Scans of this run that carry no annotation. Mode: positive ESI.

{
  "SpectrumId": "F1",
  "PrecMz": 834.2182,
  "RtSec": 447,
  "mass": [207.033, 223.062, 266.997, 281.051, 285.008, 297.080, 299.064, 341.016, 355.069, 359.024, 371.101, 429.088, 445.118, 447.097, 503.097, 834.216],
  "h": [8, 31, 29, 65, 10, 27, 17, 69, 300, 10, 326, 119, 177, 23, 7, 999]
}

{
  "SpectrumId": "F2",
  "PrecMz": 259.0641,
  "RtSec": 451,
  "mass": [157.975, 180.977, 217.022, 218.025, 240.990],
  "h": [162, 116, 254, 999, 535]
}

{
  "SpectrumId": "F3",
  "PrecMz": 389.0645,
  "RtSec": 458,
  "mass": [116.968, 134.979, 152.989, 195.036, 371.053, 389.064],
  "h": [301, 46, 21, 999, 197, 92]
}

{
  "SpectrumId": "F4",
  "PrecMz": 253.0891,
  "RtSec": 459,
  "mass": [59.063, 88.937, 114.952, 116.968, 134.978, 152.989, 195.036, 253.090],
  "h": [390, 27, 28, 669, 68, 33, 999, 132]
}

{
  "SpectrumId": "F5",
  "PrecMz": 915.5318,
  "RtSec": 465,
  "mass": [59.064, 195.036, 253.088, 721.502, 857.490, 915.527],
  "h": [44, 102, 336, 999, 37, 99]
}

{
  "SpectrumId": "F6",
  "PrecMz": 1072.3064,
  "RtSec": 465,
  "mass": [221.084, 223.063, 266.998, 281.051, 295.102, 297.082, 299.061, 341.017, 355.070, 359.028, 369.122, 371.101, 415.036, 429.088, 445.120, 503.107, 519.136, 577.124, 593.157, 667.175, 799.179, 815.210, 1021.236, 1037.266, 1068.853, 1072.302],
  "h": [14, 13, 17, 61, 8, 17, 13, 61, 255, 11, 6, 267, 15, 177, 196, 91, 44, 28, 7, 7, 10, 12, 17, 209, 11, 999]
}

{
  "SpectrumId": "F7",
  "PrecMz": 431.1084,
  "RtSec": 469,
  "mass": [116.969, 134.979, 152.989, 195.035, 237.084, 305.006, 372.964, 431.110],
  "h": [227, 30, 44, 743, 999, 40, 48, 168]
}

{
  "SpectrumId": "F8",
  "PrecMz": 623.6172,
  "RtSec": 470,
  "mass": [59.063, 371.052, 450.987, 474.366, 545.281, 565.560, 623.617],
  "h": [120, 54, 74, 13, 25, 53, 999]
}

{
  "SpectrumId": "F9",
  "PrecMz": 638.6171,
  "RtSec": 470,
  "mass": [59.064, 135.120, 195.035, 283.276, 309.038, 311.291, 338.272, 339.290, 341.292, 365.238, 578.229, 603.522, 603.600, 620.611, 621.516, 621.637, 638.618],
  "h": [99, 9, 6, 20, 28, 7, 25, 64, 15, 60, 29, 209, 49, 20, 10, 39, 999]
}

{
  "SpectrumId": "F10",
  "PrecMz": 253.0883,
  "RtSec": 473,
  "mass": [59.063, 88.937, 114.952, 116.968, 134.978, 152.989, 195.036, 253.089],
  "h": [397, 29, 27, 672, 59, 30, 999, 132]
}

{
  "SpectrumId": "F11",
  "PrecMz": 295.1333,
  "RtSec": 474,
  "mass": [116.968, 134.979, 152.989, 195.036, 237.082, 295.135],
  "h": [526, 72, 29, 877, 999, 56]
}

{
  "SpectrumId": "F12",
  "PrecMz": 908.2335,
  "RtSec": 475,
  "mass": [207.031, 223.064, 267.000, 281.051, 285.009, 297.083, 299.063, 341.018, 355.070, 359.028, 371.102, 415.037, 429.088, 445.121, 447.097, 503.109, 519.136, 521.118, 905.328, 908.239],
  "h": [5, 19, 21, 56, 6, 24, 17, 68, 214, 6, 262, 10, 122, 197, 7, 25, 32, 13, 6, 999]
}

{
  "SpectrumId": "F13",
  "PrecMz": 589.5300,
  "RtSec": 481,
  "mass": [59.063, 201.042, 395.071, 529.147, 554.510, 589.528],
  "h": [383, 15, 79, 11, 34, 999]
}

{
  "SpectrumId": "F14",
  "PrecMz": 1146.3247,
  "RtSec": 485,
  "mass": [221.084, 223.063, 266.998, 281.051, 295.103, 297.082, 299.061, 341.018, 355.070, 359.028, 369.121, 371.101, 415.035, 429.088, 445.119, 503.106, 519.138, 577.124, 593.156, 651.142, 741.193, 873.200, 889.229, 1095.254, 1111.286, 1142.635, 1146.322],
  "h": [13, 8, 14, 47, 7, 13, 10, 48, 196, 9, 6, 203, 12, 175, 156, 67, 32, 17, 6, 10, 7, 7, 10, 17, 188, 11, 999]
}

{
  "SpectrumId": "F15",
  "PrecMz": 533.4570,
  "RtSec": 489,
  "mass": [57.073, 59.063, 179.107, 195.033, 238.084, 263.163, 339.152, 390.975, 449.401, 472.962, 516.356, 516.378, 524.822, 533.454],
  "h": [39, 30, 142, 17, 6, 116, 17, 49, 59, 117, 33, 19, 29, 999]
}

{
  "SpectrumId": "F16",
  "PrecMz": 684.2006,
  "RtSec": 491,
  "mass": [73.049, 147.066, 207.032, 221.084, 225.042, 266.999, 281.050, 295.103, 324.987, 341.018, 355.070, 359.029, 400.985, 415.035, 429.089, 445.121, 475.002, 489.055, 684.201],
  "h": [9, 14, 24, 61, 10, 24, 41, 16, 8, 213, 155, 31, 28, 8, 358, 8, 11, 14, 999]
}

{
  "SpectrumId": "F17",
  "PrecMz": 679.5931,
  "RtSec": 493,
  "mass": [59.063, 105.028, 149.033, 575.438, 581.528, 619.860, 679.600],
  "h": [171, 11, 13, 21, 140, 13, 999]
}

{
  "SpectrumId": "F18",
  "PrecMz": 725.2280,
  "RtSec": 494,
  "mass": [59.063, 116.968, 195.035, 584.860, 643.536, 725.225],
  "h": [168, 28, 288, 6, 9, 999]
}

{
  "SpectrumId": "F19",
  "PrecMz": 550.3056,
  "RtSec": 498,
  "mass": [107.050, 108.053, 149.060, 150.063, 151.065, 163.112, 164.116, 167.070, 168.073, 169.077, 219.173, 220.176, 419.351, 420.355, 421.358, 475.414, 476.417, 477.420, 532.478, 533.484],
  "h": [176, 72, 336, 187, 53, 61, 50, 149, 115, 38, 28, 24, 126, 537, 607, 56, 529, 999, 25, 207]
}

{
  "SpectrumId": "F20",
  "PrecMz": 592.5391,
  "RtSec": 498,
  "mass": [59.063, 60.063, 60.074, 107.055, 195.033, 513.201, 532.215, 534.348, 534.373, 592.532],
  "h": [294, 42, 14, 17, 11, 9, 16, 69, 19, 999]
}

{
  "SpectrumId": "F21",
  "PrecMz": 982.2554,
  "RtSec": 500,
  "mass": [223.063, 266.999, 281.051, 297.082, 299.062, 341.018, 355.069, 359.028, 371.101, 415.038, 429.088, 445.120, 503.106, 519.138, 593.158, 595.138, 982.256],
  "h": [11, 12, 39, 20, 11, 42, 180, 8, 211, 7, 92, 140, 21, 34, 7, 5, 999]
}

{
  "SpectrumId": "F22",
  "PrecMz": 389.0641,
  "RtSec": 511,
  "mass": [116.968, 134.978, 152.988, 195.036, 371.054, 389.063],
  "h": [292, 43, 23, 999, 207, 89]
}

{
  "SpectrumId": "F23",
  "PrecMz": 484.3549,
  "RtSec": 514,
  "mass": [175.015, 231.077, 355.202, 411.265, 423.950, 467.321, 484.354],
  "h": [118, 162, 321, 999, 30, 72, 157]
}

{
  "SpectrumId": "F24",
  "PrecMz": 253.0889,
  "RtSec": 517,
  "mass": [59.063, 88.938, 114.952, 116.968, 134.978, 152.989, 195.035, 253.089],
  "h": [401, 31, 32, 785, 56, 32, 999, 139]
}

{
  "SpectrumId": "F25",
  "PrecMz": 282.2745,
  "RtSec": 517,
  "mass": [69.074, 95.091, 97.105, 100.081, 115.038, 116.965, 122.980, 148.027, 159.050, 161.007, 161.987, 162.003, 179.999, 180.978, 181.119, 195.033, 198.996, 222.048, 222.139, 239.102, 241.014, 241.917, 247.121, 247.242, 265.174, 265.213, 265.254, 282.278],
  "h": [49, 46, 74, 35, 34, 183, 52, 43, 45, 45, 170, 105, 48, 999, 32, 468, 50, 147, 35, 37, 153, 74, 74, 74, 192, 77, 77, 913]
}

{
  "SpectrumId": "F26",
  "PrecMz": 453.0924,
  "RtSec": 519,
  "mass": [128.957, 217.017, 239.150, 259.065, 286.949, 324.987, 332.945, 350.869, 392.896, 392.957, 392.983, 453.095],
  "h": [25, 376, 23, 999, 29, 70, 36, 28, 34, 26, 26, 193]
}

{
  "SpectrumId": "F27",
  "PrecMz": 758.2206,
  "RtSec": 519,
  "mass": [147.065, 149.044, 207.032, 221.084, 225.042, 266.999, 281.051, 295.103, 299.061, 326.965, 341.017, 355.069, 359.028, 369.121, 400.985, 415.036, 429.088, 475.001, 503.106, 741.192, 755.780, 758.218],
  "h": [20, 9, 15, 52, 7, 9, 205, 14, 34, 17, 103, 85, 14, 7, 6, 84, 138, 8, 202, 10, 7, 999]
}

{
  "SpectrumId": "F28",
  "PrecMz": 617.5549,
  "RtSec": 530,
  "mass": [59.063, 89.057, 90.063, 195.039, 253.091, 313.266, 381.246, 454.984, 474.967, 537.197, 556.325, 557.144, 557.185, 557.232, 566.365, 582.362, 582.382, 587.454, 600.353, 600.405, 600.443, 617.555],
  "h": [172, 5, 10, 15, 13, 9, 16, 6, 52, 12, 6, 50, 38, 19, 57, 19, 90, 19, 13, 65, 13, 999]
}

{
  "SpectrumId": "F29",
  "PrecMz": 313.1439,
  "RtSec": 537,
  "mass": [59.063, 62.984, 65.039, 91.055, 105.028, 121.030, 144.990, 149.023, 187.028, 205.087, 222.119, 226.985, 239.071, 252.968, 269.041, 296.192, 296.237, 313.142],
  "h": [43, 33, 30, 850, 79, 42, 33, 999, 70, 277, 48, 107, 45, 48, 62, 78, 37, 228]
}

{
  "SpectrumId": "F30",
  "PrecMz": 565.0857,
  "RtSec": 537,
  "mass": [116.967, 195.035, 252.959, 268.947, 310.997, 329.007, 371.052, 422.948, 502.906, 504.944, 565.084],
  "h": [23, 247, 21, 43, 49, 140, 999, 22, 29, 57, 108]
}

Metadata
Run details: run type: standard; material: lipid standards; method: positive ion mode
Data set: Metabolomics Workbench ST000667 - GNPS - Diabetic Microvascular Plasma/Tissue Comparison
Tags: Metabolomics Workbench, ST000667, MS analysis
